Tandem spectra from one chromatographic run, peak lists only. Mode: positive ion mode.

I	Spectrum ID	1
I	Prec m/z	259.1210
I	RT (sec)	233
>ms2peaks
225.152;0.42
223.060;0.50
204.155;0.40
178.088;0.38
177.111;0.41
177.104;0.55
177.073;1.00
176.080;0.45
160.115;0.40
135.099;0.42
105.035;0.48
85.042;0.31
83.091;0.34
52.945;0.33
//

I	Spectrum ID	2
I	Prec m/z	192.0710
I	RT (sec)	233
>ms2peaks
174.094;0.12
151.096;0.12
150.091;1.00
149.085;0.59
134.060;0.43
108.081;0.42
107.074;0.25
106.066;0.11
//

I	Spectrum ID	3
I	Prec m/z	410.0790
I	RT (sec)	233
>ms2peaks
393.273;0.66
392.172;1.00
374.163;0.55
208.132;0.25
186.055;0.26
169.045;0.69
157.047;0.26
149.032;0.24
141.059;0.27
128.048;0.39
126.061;0.49
126.053;0.37
108.044;0.28
98.063;0.27
//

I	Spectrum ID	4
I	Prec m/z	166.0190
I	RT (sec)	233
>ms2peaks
151.026;0.24
122.059;0.17
110.062;0.51
108.045;0.11
107.035;0.17
106.032;0.26
106.021;0.08
103.057;0.10
96.046;0.10
95.056;0.23
95.050;1.00
95.037;0.34
84.960;0.97
65.037;0.12
//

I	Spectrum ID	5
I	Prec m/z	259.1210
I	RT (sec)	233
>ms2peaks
251.979;0.58
201.124;0.54
199.157;0.75
195.077;0.46
186.058;0.89
185.108;0.54
178.083;0.66
177.105;0.71
150.075;0.72
149.980;0.57
132.977;0.66
130.065;1.00
126.130;0.51
118.055;0.63
//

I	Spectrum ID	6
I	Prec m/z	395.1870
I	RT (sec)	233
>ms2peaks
377.279;0.06
377.196;0.05
314.060;0.05
313.099;0.05
267.169;1.00
264.123;0.06
236.130;0.05
215.105;0.05
210.132;0.05
181.064;0.05
149.025;0.05
123.080;0.05
112.119;0.07
86.094;0.05
//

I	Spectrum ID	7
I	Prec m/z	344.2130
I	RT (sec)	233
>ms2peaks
274.158;0.08
244.170;0.10
244.158;0.17
226.156;0.09
171.122;0.13
170.118;1.00
154.104;0.08
153.092;0.30
152.111;0.22
152.104;0.17
125.097;0.09
110.103;0.08
109.102;0.79
86.097;0.24
//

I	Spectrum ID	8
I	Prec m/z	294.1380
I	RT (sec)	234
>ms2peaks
259.188;0.13
237.117;0.11
237.107;0.11
212.128;0.11
191.073;0.11
167.070;0.15
162.055;1.00
135.064;0.13
134.060;0.35
133.063;0.14
117.073;0.09
116.055;0.15
106.065;0.32
81.071;0.08
//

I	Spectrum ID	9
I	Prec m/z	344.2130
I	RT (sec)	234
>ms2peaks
221.140;0.16
185.170;0.14
171.123;0.14
170.126;0.49
170.116;1.00
155.133;0.12
153.108;0.11
153.093;0.23
152.111;0.49
143.123;0.11
109.104;0.44
109.099;0.42
86.095;0.17
67.060;0.13
//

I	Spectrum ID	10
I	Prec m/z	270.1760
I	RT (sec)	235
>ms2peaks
188.129;0.08
170.119;0.53
153.091;0.29
152.109;0.27
152.102;0.09
134.096;0.04
125.094;0.12
124.112;0.10
110.108;0.06
109.102;1.00
107.089;0.14
95.087;0.11
81.070;0.06
67.057;0.08
//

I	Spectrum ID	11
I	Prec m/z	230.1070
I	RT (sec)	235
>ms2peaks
212.043;0.06
184.133;0.16
148.083;0.12
107.061;0.05
102.062;0.13
102.055;0.28
100.121;0.06
100.116;0.20
100.111;0.20
85.036;0.22
85.028;1.00
83.086;0.11
83.082;0.05
57.033;0.07
//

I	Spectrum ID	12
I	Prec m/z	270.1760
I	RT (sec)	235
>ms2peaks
188.132;0.06
170.119;0.44
153.091;0.33
152.108;0.37
125.101;0.06
125.095;0.06
124.117;0.11
124.111;0.10
110.110;0.05
109.102;1.00
107.090;0.06
95.086;0.05
81.072;0.10
67.055;0.11
//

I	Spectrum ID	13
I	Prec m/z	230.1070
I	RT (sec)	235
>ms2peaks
184.135;0.23
148.086;0.06
102.061;0.05
102.054;0.12
100.114;0.20
100.108;0.12
85.029;1.00
84.045;0.13
83.084;0.17
//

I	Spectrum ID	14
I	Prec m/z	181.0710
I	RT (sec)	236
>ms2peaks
179.087;0.06
178.081;0.06
166.078;0.41
165.071;1.00
152.063;0.05
141.070;0.13
115.055;0.08
//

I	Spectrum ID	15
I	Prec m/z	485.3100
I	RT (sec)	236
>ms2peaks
467.331;0.14
354.237;0.12
341.258;0.09
341.240;0.15
340.259;0.50
244.210;0.18
241.157;0.24
228.162;0.94
227.184;0.17
227.175;0.29
224.129;0.09
210.166;0.14
210.150;0.09
114.093;1.00
//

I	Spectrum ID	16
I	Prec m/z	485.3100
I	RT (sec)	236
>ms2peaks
467.325;0.33
354.244;0.18
341.256;0.20
341.244;0.22
340.260;0.46
245.181;0.18
244.204;0.27
241.155;0.22
228.175;0.32
228.161;0.65
228.149;0.15
227.179;0.34
210.150;0.17
114.091;1.00
//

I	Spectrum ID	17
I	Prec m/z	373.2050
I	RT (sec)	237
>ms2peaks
229.165;0.04
228.162;0.52
210.149;0.21
182.152;0.04
115.095;0.08
114.092;1.00
//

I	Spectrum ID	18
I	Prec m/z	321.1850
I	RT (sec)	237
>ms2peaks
229.087;0.20
174.092;0.23
166.084;0.41
163.088;0.18
149.033;0.24
149.024;0.24
146.060;0.27
131.095;0.16
128.051;0.15
120.086;0.88
120.079;1.00
103.058;0.17
98.074;0.80
60.081;0.16
//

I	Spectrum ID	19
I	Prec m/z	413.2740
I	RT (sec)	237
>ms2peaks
396.328;0.66
395.346;0.33
377.282;1.00
361.254;0.39
360.253;0.82
359.271;0.62
353.293;0.34
342.238;0.31
324.249;0.32
271.170;0.32
243.175;0.34
213.200;0.40
148.063;0.31
114.093;0.34
//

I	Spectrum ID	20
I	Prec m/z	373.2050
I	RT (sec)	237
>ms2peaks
229.166;0.08
228.174;0.06
228.162;0.34
210.152;0.28
182.157;0.06
132.106;0.06
115.099;0.08
114.092;1.00
96.082;0.04
//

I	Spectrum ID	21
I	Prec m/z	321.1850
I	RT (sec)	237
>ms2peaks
250.100;0.09
229.090;0.08
211.077;0.07
184.001;0.07
174.100;0.07
174.090;0.08
173.051;0.07
166.088;0.28
149.022;0.29
146.068;0.10
146.057;0.12
120.083;1.00
98.075;0.33
98.068;0.07
//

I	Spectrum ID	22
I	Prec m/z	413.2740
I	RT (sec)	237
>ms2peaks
396.325;0.28
395.350;0.32
395.289;0.31
395.234;0.28
378.321;0.36
377.284;1.00
360.257;0.66
342.247;0.34
278.228;0.32
265.230;0.39
231.234;0.26
213.203;0.49
114.088;0.30
72.084;0.45
//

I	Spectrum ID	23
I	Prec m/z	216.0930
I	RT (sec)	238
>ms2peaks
180.105;0.05
118.072;0.05
116.034;0.18
115.058;0.05
98.031;0.17
98.024;1.00
83.092;0.06
83.084;0.09
70.029;0.06
67.053;0.05
//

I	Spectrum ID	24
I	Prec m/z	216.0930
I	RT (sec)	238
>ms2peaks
145.095;0.07
144.080;0.06
135.092;0.09
116.037;0.09
116.029;0.12
115.057;0.10
98.025;1.00
91.062;0.07
83.087;0.16
70.069;0.05
70.033;0.08
70.028;0.06
68.974;0.07
55.060;0.09
//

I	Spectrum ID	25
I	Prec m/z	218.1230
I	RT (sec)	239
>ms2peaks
201.076;0.05
157.096;0.09
156.061;0.08
141.018;0.14
125.103;0.08
119.067;0.07
119.052;0.13
118.066;1.00
117.052;0.05
115.055;0.09
91.055;0.72
83.087;0.06
80.050;0.05
79.059;0.06
//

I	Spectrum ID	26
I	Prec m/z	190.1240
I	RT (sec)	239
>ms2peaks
148.051;0.08
147.048;0.11
133.033;0.08
132.059;0.22
120.059;0.06
119.051;0.23
105.034;0.08
103.057;0.05
102.046;0.05
92.058;0.05
91.055;1.00
//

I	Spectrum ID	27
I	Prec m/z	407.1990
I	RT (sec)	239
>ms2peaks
380.251;0.31
350.097;0.37
349.193;0.33
343.204;0.44
281.159;0.37
280.204;0.88
263.170;0.31
231.114;0.46
220.964;0.35
197.137;0.48
189.069;0.45
161.068;0.33
120.081;1.00
86.102;0.32
//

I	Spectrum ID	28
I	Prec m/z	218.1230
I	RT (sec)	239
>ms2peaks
172.083;0.08
144.092;0.06
136.075;0.10
134.063;0.06
133.102;0.09
123.009;0.08
119.070;0.07
119.053;0.07
119.046;0.09
118.066;1.00
104.056;0.07
91.060;0.28
91.054;0.49
91.048;0.07
//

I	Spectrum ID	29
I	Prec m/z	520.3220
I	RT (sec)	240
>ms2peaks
460.279;0.25
422.238;0.23
400.765;0.29
359.260;0.86
358.265;1.00
358.249;0.97
318.092;0.22
310.085;0.22
283.122;0.32
262.160;0.32
261.101;0.33
215.114;0.23
127.079;0.23
86.095;0.25
//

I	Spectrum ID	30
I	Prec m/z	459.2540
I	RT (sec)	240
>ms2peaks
459.258;1.00
366.127;0.11
342.130;0.07
245.128;0.07
202.140;0.07
177.113;0.06
143.023;0.09
133.095;0.20
133.084;0.32
116.071;0.12
99.046;0.08
89.074;0.07
89.061;0.41
89.056;0.21
//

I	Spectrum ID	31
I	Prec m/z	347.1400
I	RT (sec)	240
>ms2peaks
347.142;0.06
313.157;0.06
299.093;0.09
290.171;0.15
289.166;1.00
283.090;0.11
264.027;0.07
256.114;0.12
243.067;0.08
222.120;0.07
221.151;0.10
205.992;0.06
204.105;0.07
114.090;0.12
//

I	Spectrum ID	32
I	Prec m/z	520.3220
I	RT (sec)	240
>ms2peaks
504.150;0.06
460.286;0.05
460.268;0.08
446.123;0.07
394.237;0.08
391.150;0.07
359.261;0.12
358.260;1.00
350.123;0.06
326.140;0.08
315.170;0.07
177.098;0.05
135.047;0.07
70.065;0.05
//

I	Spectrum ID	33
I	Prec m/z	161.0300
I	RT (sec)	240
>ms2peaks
134.074;0.11
133.064;0.33
119.087;0.15
118.042;1.00
115.055;0.17
103.054;0.17
90.047;0.74
89.047;0.13
89.041;0.15
89.035;0.13
79.058;0.12
77.046;0.13
77.041;0.26
77.035;0.10
//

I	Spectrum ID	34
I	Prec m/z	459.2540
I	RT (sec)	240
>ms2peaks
459.260;1.00
424.268;0.13
423.166;0.12
360.191;0.09
301.164;0.13
276.074;0.10
177.123;0.09
161.080;0.09
133.086;0.80
114.092;0.09
99.050;0.08
90.063;0.10
89.067;0.30
89.059;0.38
//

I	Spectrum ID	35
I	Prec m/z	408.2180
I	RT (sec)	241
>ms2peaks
391.277;0.56
302.169;0.58
284.255;0.32
274.101;0.39
250.114;0.44
219.080;0.32
218.104;0.55
216.149;0.40
215.140;0.93
182.201;0.32
177.101;0.52
161.062;0.48
147.120;0.38
120.080;1.00
//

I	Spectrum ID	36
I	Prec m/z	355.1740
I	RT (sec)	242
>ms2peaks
268.135;0.13
254.124;0.06
250.122;0.05
222.131;0.10
208.112;0.08
192.064;0.09
166.092;0.09
147.065;0.07
146.061;1.00
131.052;0.05
128.050;0.11
120.082;0.35
105.071;0.21
103.054;0.09
//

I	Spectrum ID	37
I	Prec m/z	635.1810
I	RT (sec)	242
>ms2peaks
610.217;0.13
557.627;0.12
540.238;0.13
474.134;0.16
473.146;1.00
395.138;0.16
381.119;0.14
342.693;0.15
337.095;0.12
315.178;0.12
314.162;0.18
296.160;0.13
201.135;0.14
185.087;0.13
//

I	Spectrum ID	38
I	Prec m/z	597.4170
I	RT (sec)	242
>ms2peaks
581.405;0.18
580.404;1.00
579.422;0.23
467.327;0.49
454.356;0.21
453.341;0.20
355.255;0.25
354.255;0.25
354.240;0.22
353.262;0.24
337.215;0.26
309.259;0.21
227.177;0.23
86.099;0.23
//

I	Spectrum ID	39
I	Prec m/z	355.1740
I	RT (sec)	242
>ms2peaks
268.136;0.11
254.120;0.07
250.120;0.07
222.129;0.12
192.067;0.10
166.086;0.07
147.065;0.08
146.060;1.00
131.049;0.10
128.051;0.10
120.086;0.11
120.080;0.28
105.071;0.19
103.055;0.17
//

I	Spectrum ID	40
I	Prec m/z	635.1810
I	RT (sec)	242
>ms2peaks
505.216;0.13
487.357;0.16
487.196;0.15
474.152;0.15
473.143;1.00
454.885;0.19
446.235;0.15
381.111;0.14
355.254;0.21
355.204;0.16
314.188;0.53
314.167;0.14
265.141;0.21
64.999;0.16
//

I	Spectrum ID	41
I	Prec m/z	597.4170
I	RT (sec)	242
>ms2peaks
581.417;0.48
580.404;1.00
579.428;0.46
470.382;0.24
467.322;0.42
454.354;0.24
453.357;0.24
453.334;0.37
435.347;0.33
357.284;0.48
354.247;0.46
228.177;0.25
227.173;0.27
114.091;0.36
//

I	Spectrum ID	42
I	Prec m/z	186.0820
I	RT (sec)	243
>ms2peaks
172.105;0.15
171.108;0.28
133.001;0.05
130.081;0.07
129.077;0.08
129.071;0.13
116.988;0.07
103.058;0.05
88.025;0.05
86.026;0.21
84.090;0.10
83.979;0.08
83.086;1.00
55.058;0.34
//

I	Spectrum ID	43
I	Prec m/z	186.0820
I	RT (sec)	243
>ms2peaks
171.111;0.16
171.103;0.16
171.095;0.08
141.084;0.07
130.064;0.07
129.069;0.14
128.059;0.08
126.092;0.07
87.030;0.07
86.035;0.13
86.023;0.13
83.088;1.00
56.057;0.12
55.054;0.17
//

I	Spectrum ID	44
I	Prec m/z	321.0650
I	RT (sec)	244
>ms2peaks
306.145;0.35
286.229;0.35
195.072;0.52
163.078;0.31
154.034;0.64
137.120;0.35
128.072;0.46
114.090;0.30
109.080;0.35
99.012;0.33
98.079;0.59
98.072;1.00
98.058;0.32
81.071;0.34
//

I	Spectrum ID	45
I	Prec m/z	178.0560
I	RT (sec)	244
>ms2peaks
161.068;0.07
161.059;0.24
134.067;0.05
133.065;1.00
120.058;0.08
119.050;0.07
118.042;0.46
105.071;0.12
103.054;0.35
102.048;0.04
96.965;0.05
90.048;0.17
79.054;0.06
77.041;0.05
//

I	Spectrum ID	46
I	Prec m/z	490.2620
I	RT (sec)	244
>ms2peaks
473.208;0.40
456.141;0.36
441.159;0.37
429.172;1.00
327.094;0.54
324.195;0.50
266.075;0.37
251.209;0.36
147.067;0.60
133.087;0.99
103.040;0.83
89.063;0.56
89.057;0.42
87.054;0.60
//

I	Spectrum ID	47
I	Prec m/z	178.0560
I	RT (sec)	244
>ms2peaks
161.067;0.39
161.057;0.10
134.073;0.14
133.072;0.66
133.064;1.00
120.058;0.16
118.041;0.59
103.056;0.32
91.055;0.16
90.046;0.10
79.058;0.08
77.049;0.12
77.042;0.09
77.037;0.09
//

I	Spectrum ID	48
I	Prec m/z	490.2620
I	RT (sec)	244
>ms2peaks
490.265;0.55
473.234;0.34
450.116;0.34
447.207;0.54
349.086;0.35
272.063;0.53
263.142;0.32
226.123;0.40
219.069;0.32
145.106;0.40
133.090;0.38
103.039;1.00
87.050;0.47
84.079;0.44
//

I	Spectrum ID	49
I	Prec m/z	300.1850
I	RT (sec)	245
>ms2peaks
264.107;0.08
255.085;0.08
240.195;0.18
218.137;0.12
214.051;0.08
202.053;0.25
165.098;0.08
159.125;0.08
158.120;1.00
154.123;0.09
141.074;0.09
140.105;0.22
95.092;0.14
93.073;0.10
//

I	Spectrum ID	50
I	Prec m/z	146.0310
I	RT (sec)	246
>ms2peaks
129.054;0.05
128.050;1.00
118.072;0.07
117.061;0.06
101.041;0.25
91.053;0.11
//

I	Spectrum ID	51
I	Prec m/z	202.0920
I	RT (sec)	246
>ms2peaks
175.095;0.11
174.093;1.00
160.105;0.08
159.091;0.08
159.078;0.10
159.072;0.09
153.072;0.06
146.099;0.15
146.069;0.13
130.068;0.15
129.070;0.15
121.046;0.08
109.058;0.10
79.055;0.07
//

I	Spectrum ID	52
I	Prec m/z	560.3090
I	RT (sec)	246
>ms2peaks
542.228;0.14
498.149;0.15
461.199;0.19
389.127;0.25
375.213;0.17
349.190;0.21
301.151;0.16
261.132;0.17
181.089;0.21
155.069;0.17
133.086;1.00
99.046;0.20
89.063;0.24
89.057;0.26
//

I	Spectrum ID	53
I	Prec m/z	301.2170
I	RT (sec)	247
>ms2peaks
266.241;0.19
225.077;0.22
215.129;0.15
202.055;0.21
202.041;0.14
199.152;0.15
174.055;0.51
166.123;0.23
160.040;0.22
157.105;0.15
139.115;0.14
112.119;0.14
100.121;0.20
100.112;1.00
//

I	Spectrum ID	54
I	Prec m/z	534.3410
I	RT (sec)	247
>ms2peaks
490.851;0.58
480.297;0.52
473.217;0.70
374.063;0.66
352.713;0.57
263.176;0.51
262.083;0.85
232.165;0.78
213.123;0.57
190.124;0.51
170.082;0.58
120.079;0.57
117.103;0.64
103.044;1.00
//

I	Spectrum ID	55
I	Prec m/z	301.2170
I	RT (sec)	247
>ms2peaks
266.212;0.07
265.228;0.15
219.119;0.06
202.048;0.18
174.128;0.08
166.123;0.18
154.129;0.11
147.117;0.09
147.043;0.06
138.126;0.09
130.073;0.10
100.114;1.00
91.052;0.10
83.089;0.08
//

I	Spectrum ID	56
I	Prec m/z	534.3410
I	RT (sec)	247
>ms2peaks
516.301;0.61
499.317;0.41
478.114;0.37
464.205;0.37
412.227;0.40
406.203;0.37
392.276;0.52
380.236;0.40
333.097;0.44
241.093;0.43
213.129;1.00
213.116;0.46
112.116;0.72
70.069;0.62
//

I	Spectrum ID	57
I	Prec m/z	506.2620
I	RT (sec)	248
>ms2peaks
449.201;0.70
422.242;0.91
407.304;1.00
378.237;0.97
375.188;0.61
355.222;0.83
349.017;0.72
331.187;1.00
305.177;0.67
303.171;0.78
267.157;0.59
243.121;0.63
184.074;0.61
168.091;0.66
//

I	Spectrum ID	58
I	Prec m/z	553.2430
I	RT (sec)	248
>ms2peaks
436.778;0.05
392.227;0.07
392.206;0.06
391.211;1.00
373.205;0.09
229.125;0.06
213.124;0.08
201.136;0.05
116.073;0.04
//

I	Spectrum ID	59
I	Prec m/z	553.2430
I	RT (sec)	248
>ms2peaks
392.229;0.08
392.207;0.15
391.210;1.00
373.198;0.15
338.176;0.05
264.225;0.05
260.092;0.05
213.134;0.10
151.050;0.05
//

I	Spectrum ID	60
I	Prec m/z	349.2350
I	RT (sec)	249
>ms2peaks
343.307;0.29
288.163;0.18
276.731;0.17
230.227;0.16
220.185;0.28
209.168;0.21
196.171;0.18
191.074;0.39
149.079;0.23
148.124;0.22
139.080;0.20
115.103;0.19
114.090;1.00
100.113;0.66
//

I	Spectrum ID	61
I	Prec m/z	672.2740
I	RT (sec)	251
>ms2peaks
672.279;0.30
655.281;0.26
654.282;1.00
232.155;0.20
215.148;0.04
214.156;0.12
214.144;0.46
178.120;0.09
177.061;0.05
177.051;0.05
//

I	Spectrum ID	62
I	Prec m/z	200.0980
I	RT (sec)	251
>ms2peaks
173.139;0.06
154.076;0.10
154.067;0.14
141.072;0.06
127.059;0.07
127.051;0.14
116.933;0.05
115.061;0.09
105.072;0.05
100.041;1.00
83.086;0.07
72.943;0.08
72.938;0.06
72.045;0.27
//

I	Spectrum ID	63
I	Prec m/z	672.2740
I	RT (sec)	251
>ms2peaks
672.277;0.23
663.302;0.04
655.283;0.36
654.276;1.00
378.263;0.05
364.207;0.07
346.194;0.06
309.103;0.09
235.194;0.04
232.155;0.23
214.148;0.53
177.055;0.05
//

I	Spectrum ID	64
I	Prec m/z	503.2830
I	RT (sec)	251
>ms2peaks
503.280;0.07
487.253;0.06
399.181;0.10
387.261;0.08
341.135;0.07
335.103;0.06
259.089;0.07
227.082;0.06
181.104;0.06
177.107;0.06
133.086;1.00
99.048;0.08
89.066;0.13
89.059;0.55
//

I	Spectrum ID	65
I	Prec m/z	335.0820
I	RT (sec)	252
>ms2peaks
273.238;0.19
263.103;0.18
215.060;0.95
215.048;1.00
207.091;0.23
180.137;0.18
154.047;0.20
139.070;0.34
127.077;0.20
127.069;0.33
121.065;0.18
112.041;0.30
100.112;0.18
70.067;0.32
//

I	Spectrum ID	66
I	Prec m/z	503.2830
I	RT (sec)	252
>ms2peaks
412.681;0.07
365.117;0.07
306.094;0.07
256.104;0.08
244.067;0.08
178.127;0.13
177.114;0.19
133.090;0.71
133.083;0.50
131.072;0.15
112.112;0.12
99.046;0.20
89.067;0.18
89.059;1.00
//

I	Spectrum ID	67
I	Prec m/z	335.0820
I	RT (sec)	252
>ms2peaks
317.233;0.09
284.033;0.07
254.116;0.11
237.008;0.13
236.099;0.08
235.110;0.14
216.060;0.11
215.051;1.00
212.103;0.08
181.125;0.11
168.078;0.42
154.053;0.59
132.081;0.10
119.088;0.07
//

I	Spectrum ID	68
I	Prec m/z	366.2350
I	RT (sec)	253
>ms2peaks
348.257;1.00
284.190;0.99
284.109;0.43
248.172;0.46
241.046;0.39
238.086;0.73
166.071;0.41
161.134;0.40
149.021;0.68
122.061;0.44
121.109;0.46
121.101;0.72
112.112;0.53
87.045;0.54
//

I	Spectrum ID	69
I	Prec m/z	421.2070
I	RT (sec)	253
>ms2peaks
403.238;0.07
376.758;0.07
349.113;0.09
342.179;0.07
247.072;0.07
239.126;0.08
207.066;1.00
194.057;0.09
181.096;0.07
167.034;0.22
149.025;0.67
145.067;0.07
131.053;0.07
65.041;0.07
//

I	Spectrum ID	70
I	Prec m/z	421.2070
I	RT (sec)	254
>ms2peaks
379.233;0.08
363.196;0.10
340.132;0.08
310.212;0.08
282.719;0.06
207.066;1.00
167.043;0.07
167.031;0.14
163.078;0.10
149.027;0.72
149.016;0.10
144.083;0.06
121.032;0.09
60.084;0.11
//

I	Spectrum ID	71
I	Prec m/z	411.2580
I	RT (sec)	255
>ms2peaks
411.252;0.67
375.269;0.55
358.249;0.36
357.256;0.78
341.241;0.36
341.227;0.47
340.231;0.79
340.220;1.00
286.179;0.34
269.160;0.69
221.131;0.50
190.101;0.51
180.183;0.57
175.081;0.36
//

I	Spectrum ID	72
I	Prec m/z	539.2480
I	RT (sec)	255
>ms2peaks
522.236;1.00
508.842;0.44
503.176;0.56
481.276;0.40
439.207;0.60
424.249;0.59
407.114;0.39
296.155;0.52
290.150;0.43
278.129;0.55
271.104;0.56
207.133;0.38
145.021;0.57
112.107;0.40
//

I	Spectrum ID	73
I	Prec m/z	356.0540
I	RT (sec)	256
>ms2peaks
353.002;0.16
298.180;0.12
228.073;0.12
210.146;0.11
204.981;1.00
201.080;0.12
167.036;0.17
160.989;0.20
149.029;0.61
149.021;0.50
148.125;0.15
114.096;0.29
114.090;0.33
69.072;0.13
//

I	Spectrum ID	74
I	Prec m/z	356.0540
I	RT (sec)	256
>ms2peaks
352.999;0.39
340.227;0.16
219.035;0.11
211.001;0.13
207.067;0.19
204.982;1.00
167.995;0.13
150.032;0.08
150.026;0.08
149.024;1.00
121.031;0.11
121.024;0.08
116.079;0.11
114.093;0.39
//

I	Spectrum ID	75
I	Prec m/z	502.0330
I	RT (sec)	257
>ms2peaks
484.199;0.05
386.981;0.17
385.972;1.00
341.985;0.24
323.972;0.05
295.982;0.10
295.974;0.06
279.982;0.08
269.995;0.07
252.986;0.06
251.989;0.11
242.005;0.13
149.030;0.07
149.023;0.28
//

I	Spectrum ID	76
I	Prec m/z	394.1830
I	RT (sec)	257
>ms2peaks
336.147;0.04
335.141;0.23
192.069;0.06
170.061;0.22
146.061;0.18
144.082;1.00
130.066;0.76
120.088;0.07
120.082;0.22
//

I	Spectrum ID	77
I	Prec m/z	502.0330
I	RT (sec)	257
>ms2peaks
386.978;0.21
385.972;1.00
357.010;0.11
342.991;0.08
341.998;0.09
341.982;0.25
323.974;0.09
313.991;0.12
279.980;0.12
269.997;0.08
251.988;0.09
242.001;0.09
226.011;0.10
149.024;0.24
//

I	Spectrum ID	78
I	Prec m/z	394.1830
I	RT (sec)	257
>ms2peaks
336.143;0.04
335.139;0.22
307.146;0.04
170.061;0.22
146.060;0.18
145.086;0.08
144.081;1.00
130.066;0.65
120.080;0.15
//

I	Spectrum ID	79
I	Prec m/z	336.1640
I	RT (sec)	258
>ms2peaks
318.184;0.18
255.170;0.12
173.095;0.04
112.113;1.00
83.087;0.05
//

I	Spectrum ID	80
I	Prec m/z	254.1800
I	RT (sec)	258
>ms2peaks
198.146;0.13
181.077;0.22
167.095;0.10
154.128;0.11
153.074;0.25
143.159;0.11
142.167;0.29
142.159;1.00
138.090;0.12
124.087;0.17
124.077;0.46
100.113;0.82
86.103;0.10
80.048;0.08
//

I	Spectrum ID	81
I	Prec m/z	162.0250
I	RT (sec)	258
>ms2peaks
147.099;0.07
134.102;0.04
121.027;0.15
119.051;0.05
107.084;0.08
104.018;0.05
103.022;0.06
102.091;0.04
93.040;0.08
90.045;0.06
79.059;0.10
77.042;0.10
66.043;0.18
65.040;1.00
//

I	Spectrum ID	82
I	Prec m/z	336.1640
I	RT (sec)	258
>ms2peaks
318.184;0.20
255.172;0.13
173.095;0.05
113.115;0.05
112.113;1.00
83.087;0.04
//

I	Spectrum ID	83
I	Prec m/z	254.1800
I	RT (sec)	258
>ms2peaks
213.076;0.17
192.131;0.11
155.095;0.17
154.128;0.15
153.069;0.36
142.161;1.00
124.077;0.55
105.078;0.12
100.120;0.21
100.112;0.49
99.049;0.12
87.106;0.13
86.102;0.32
86.096;0.19
//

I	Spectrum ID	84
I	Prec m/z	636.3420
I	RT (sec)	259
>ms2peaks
619.307;0.86
614.437;1.00
579.275;0.55
579.222;0.69
576.216;0.50
563.221;0.55
543.622;0.69
502.686;0.95
494.722;0.63
484.105;0.55
413.104;0.55
322.252;0.56
247.055;0.49
233.076;0.82
//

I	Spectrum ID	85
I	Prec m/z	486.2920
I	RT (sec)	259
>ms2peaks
468.317;0.14
423.836;0.06
355.224;0.06
342.249;0.15
341.246;1.00
323.235;0.11
263.029;0.05
245.191;0.08
242.139;0.06
229.164;0.07
228.159;0.85
210.154;0.11
196.171;0.07
114.093;0.39
//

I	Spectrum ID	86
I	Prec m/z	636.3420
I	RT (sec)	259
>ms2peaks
619.365;0.49
619.333;0.48
618.320;1.00
597.328;0.85
578.279;0.48
540.151;0.59
488.355;0.61
458.229;0.47
399.152;0.64
307.123;0.46
294.086;0.51
248.059;0.47
225.070;0.49
207.070;0.55
//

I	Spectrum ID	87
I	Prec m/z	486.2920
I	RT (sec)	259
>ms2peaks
468.312;0.15
468.290;0.10
450.267;0.09
358.267;0.08
355.229;0.17
342.249;0.19
341.262;0.18
341.243;1.00
323.230;0.09
242.137;0.12
228.169;0.22
228.160;0.71
210.147;0.26
114.093;0.47
//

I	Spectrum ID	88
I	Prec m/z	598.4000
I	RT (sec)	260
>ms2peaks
581.417;0.23
581.399;0.38
580.410;1.00
471.349;0.19
468.310;0.30
467.327;0.21
454.344;0.20
454.326;0.30
453.360;0.28
453.343;0.22
341.242;0.73
340.264;0.24
210.151;0.19
114.092;0.29
//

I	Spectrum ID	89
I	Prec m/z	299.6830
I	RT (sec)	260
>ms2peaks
240.087;0.09
218.100;0.08
217.101;0.19
209.057;0.08
198.164;0.08
196.177;0.16
182.157;0.20
148.121;0.11
143.117;0.09
114.093;1.00
113.112;0.09
111.043;0.16
96.081;0.11
79.054;0.14
//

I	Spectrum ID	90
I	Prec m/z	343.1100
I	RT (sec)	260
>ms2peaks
261.972;0.05
228.082;0.05
220.956;0.59
219.954;0.07
217.967;0.05
216.960;0.08
216.071;0.06
176.976;0.08
176.965;0.16
167.097;0.04
150.025;0.08
149.031;0.20
149.022;1.00
89.062;0.08
//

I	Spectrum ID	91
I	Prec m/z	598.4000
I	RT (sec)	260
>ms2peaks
581.399;0.85
580.419;0.74
580.399;0.79
468.320;0.63
467.323;0.30
454.333;1.00
453.348;0.47
358.275;0.32
357.284;0.34
341.255;0.74
341.238;0.57
340.260;0.61
323.236;0.31
241.165;0.31
//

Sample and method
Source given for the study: cover crops
Study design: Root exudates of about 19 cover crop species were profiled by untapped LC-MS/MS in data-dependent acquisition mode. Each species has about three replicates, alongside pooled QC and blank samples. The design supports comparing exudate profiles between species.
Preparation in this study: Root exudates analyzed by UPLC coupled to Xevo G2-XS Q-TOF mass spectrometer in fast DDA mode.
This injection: material: root exudate
Data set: CoverCrop RootExudates LCMS/MS DDA
